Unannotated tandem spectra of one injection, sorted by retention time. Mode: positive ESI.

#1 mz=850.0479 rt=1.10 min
114.888 11
210.047 9
357.052 9
633.498 12
697.882 10
714.001 9
777.939 9
808.005 100
809.003 22
848.342 9

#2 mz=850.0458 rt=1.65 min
240.094 9
565.988 11
624.738 7
648.956 7
785.575 8
806.433 8
808.003 100
809.000 29
809.348 8
845.895 8

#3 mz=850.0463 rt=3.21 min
138.053 12
229.145 11
306.059 13
326.961 11
394.079 13
398.822 11
807.997 100
808.189 11
809.003 26
846.414 12

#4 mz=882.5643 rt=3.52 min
184.170 41
185.172 33
189.189 31
574.637 37
585.361 37
622.925 39
669.931 34
698.722 37
843.987 64
882.566 100

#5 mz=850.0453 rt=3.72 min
136.080 6
185.180 6
239.094 6
545.970 7
768.459 10
807.996 100
809.002 12
810.004 7
839.235 8
850.048 11

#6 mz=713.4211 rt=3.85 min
84.077 15
102.091 15
123.116 31
159.065 20
216.122 100
242.135 19
285.176 20
298.198 41
499.305 27
713.415 41

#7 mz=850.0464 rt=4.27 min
239.097 9
342.979 10
381.732 9
441.206 10
808.003 100
808.076 12
808.136 9
809.003 21
814.933 8
850.055 10

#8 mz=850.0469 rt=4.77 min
135.002 9
164.148 10
211.056 9
335.903 8
339.941 9
467.010 8
487.844 8
808.002 100
808.994 30
850.050 8

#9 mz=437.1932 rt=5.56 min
119.089 21
126.027 11
131.065 12
157.094 11
184.945 10
193.133 11
219.081 10
257.139 10
326.006 10
437.191 100

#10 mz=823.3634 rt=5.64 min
119.084 17
282.146 8
409.164 33
410.162 16
411.164 8
413.039 9
437.016 7
437.192 100
438.196 28
578.795 8

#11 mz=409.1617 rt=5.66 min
52.053 11
95.081 10
123.112 10
149.053 14
177.161 10
303.193 10
371.019 11
390.344 11
406.725 11
409.160 100

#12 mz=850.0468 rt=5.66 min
119.084 18
134.997 18
135.083 11
173.018 11
415.207 14
437.194 64
438.198 15
577.046 9
808.001 100
809.013 15

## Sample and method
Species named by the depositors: Homo sapiens
Acquired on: maXis
Preparation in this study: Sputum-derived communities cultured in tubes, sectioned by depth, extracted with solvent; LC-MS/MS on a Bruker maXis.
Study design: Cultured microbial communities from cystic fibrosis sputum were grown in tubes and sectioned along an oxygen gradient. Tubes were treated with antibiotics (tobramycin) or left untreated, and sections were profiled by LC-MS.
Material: sputum culture section
Treatment: untreated
Project: 3D WinCF Tubes
